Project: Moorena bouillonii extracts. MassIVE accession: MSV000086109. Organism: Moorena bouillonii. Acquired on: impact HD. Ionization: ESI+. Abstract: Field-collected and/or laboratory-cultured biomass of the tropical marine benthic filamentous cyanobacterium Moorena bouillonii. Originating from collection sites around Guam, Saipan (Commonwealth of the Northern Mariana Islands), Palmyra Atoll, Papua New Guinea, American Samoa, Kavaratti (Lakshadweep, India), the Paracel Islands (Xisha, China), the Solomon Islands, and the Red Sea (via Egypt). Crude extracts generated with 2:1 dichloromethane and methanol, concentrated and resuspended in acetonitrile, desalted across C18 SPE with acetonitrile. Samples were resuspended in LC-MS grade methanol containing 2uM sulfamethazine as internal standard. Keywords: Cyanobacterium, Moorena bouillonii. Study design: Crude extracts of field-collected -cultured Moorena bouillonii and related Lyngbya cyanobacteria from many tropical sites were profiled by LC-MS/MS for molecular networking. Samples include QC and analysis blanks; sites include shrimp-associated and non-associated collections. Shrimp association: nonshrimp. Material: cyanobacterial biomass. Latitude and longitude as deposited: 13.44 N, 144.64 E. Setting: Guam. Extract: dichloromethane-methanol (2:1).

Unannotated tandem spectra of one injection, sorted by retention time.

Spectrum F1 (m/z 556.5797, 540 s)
(556.5792 100.00) (554.5606 7.50) (554.4680 4.12) (209.0623 2.11) (553.5417 2.01) (486.5053 1.94) (325.1521 1.59) (367.1703 1.30) (165.0317 1.28) (295.1354 1.28)

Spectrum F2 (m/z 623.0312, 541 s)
(623.0306 100.00) (540.0030 82.56) (620.6012 60.91) (477.9856 29.37) (558.0173 23.37) (455.9843 18.67) (619.5892 17.82) (393.9636 17.37) (475.9903 13.65) (413.9751 12.57) (415.9727 11.65) (541.0087 9.71) (331.9468 6.98) (283.2536 6.90) (478.9800 6.35) (351.9466 6.06) (501.4998 5.33) (289.9283 5.09)

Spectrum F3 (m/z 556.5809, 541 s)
(556.5797 100.00) (554.5611 12.79) (554.4727 2.97) (553.5515 2.04) (223.0470 1.55) (486.4977 1.35) (105.0388 1.34) (312.2866 1.18) (181.0650 1.16) (295.1414 1.09)

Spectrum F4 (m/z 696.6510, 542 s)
(311.2850 100.00) (696.6521 27.69) (693.6259 24.16) (312.2890 23.77) (694.6255 13.17) (694.6743 10.79) (414.3658 6.06) (694.5336 4.09) (693.5457 3.92) (313.2930 3.72) (416.3527 3.33) (692.6241 2.54) (380.3857 2.39) (424.3535 2.31) (309.2756 2.24) (613.5908 2.17)

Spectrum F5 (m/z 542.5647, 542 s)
(542.5649 100.00) (540.5460 7.09) (311.2848 3.40) (256.2505 2.33) (474.4634 1.82) (247.1665 1.63) (539.4481 1.63) (95.0581 1.53) (284.2817 1.53) (317.2145 1.47) (539.5617 1.34) (223.0765 1.32) (540.4371 1.30)

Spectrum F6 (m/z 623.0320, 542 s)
(623.0303 100.00) (540.0046 84.76) (620.6088 55.28) (477.9885 27.16) (558.0132 24.74) (619.5869 15.91) (455.9798 15.01) (393.9649 14.28) (475.9885 13.98) (413.9688 12.55) (415.9639 10.65) (331.9438 9.28) (541.0076 8.45) (351.9508 8.12) (501.5013 7.88) (289.9323 7.22) (353.9438 5.31) (269.9267 3.86)

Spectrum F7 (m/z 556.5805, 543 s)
(556.5801 100.00) (554.5634 5.38) (554.4697 2.91) (553.5347 2.36) (553.2809 2.18) (123.0159 1.88) (309.1493 1.56) (251.1112 1.43) (267.1092 1.31) (253.1306 1.28) (181.0602 1.26) (351.2058 1.26) (554.3906 1.21) (179.0482 1.20) (486.4996 1.15)

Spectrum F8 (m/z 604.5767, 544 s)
(604.5764 100.00) (602.5859 24.49) (601.6079 14.40) (515.5168 7.64) (322.3041 7.09) (601.5428 6.29) (324.3161 4.01) (497.5037 3.23) (320.2815 3.11) (317.3101 2.93) (534.4793 2.89) (83.0536 2.71) (392.3484 2.67) (602.4575 2.59) (95.0585 2.51) (105.0423 2.49) (318.3130 2.41) (88.0814 2.18)

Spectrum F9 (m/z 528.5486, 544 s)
(528.5491 100.00) (526.5295 7.35) (458.4725 2.88) (295.1403 1.96) (526.4304 1.94) (123.0169 1.82) (459.4678 1.74) (181.0628 1.46) (209.0648 1.39) (525.4818 1.39) (283.2563 1.16) (190.1313 0.92)

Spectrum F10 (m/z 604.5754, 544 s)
(604.5756 100.00) (602.5887 31.32) (601.6078 17.24) (317.3104 6.73) (322.3029 6.31) (516.5186 4.59) (97.0722 3.88) (515.5116 3.41) (135.0914 3.27) (324.3198 3.08) (83.0535 2.96) (296.3160 2.96) (601.4759 2.84) (114.0994 2.80) (310.3016 2.53) (105.0410 2.47) (291.2575 2.27) (323.3044 2.22)

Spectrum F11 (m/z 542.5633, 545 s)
(542.5644 100.00) (540.5359 8.47) (540.4537 4.79) (256.2497 3.40) (283.2482 2.79) (284.2857 2.18) (311.2851 2.07) (472.4899 1.88) (539.2837 1.48) (123.0145 1.27) (95.0574 1.25)

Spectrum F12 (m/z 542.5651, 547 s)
(542.5648 100.00) (540.5362 5.31) (311.2854 3.17) (540.4564 2.42) (255.1043 1.94) (283.2478 1.87) (123.0157 1.81) (256.2463 1.53) (539.5416 1.50) (472.4761 1.28) (109.0417 1.24) (105.0426 1.17) (211.0791 1.17) (137.0361 1.16) (193.0652 1.14)
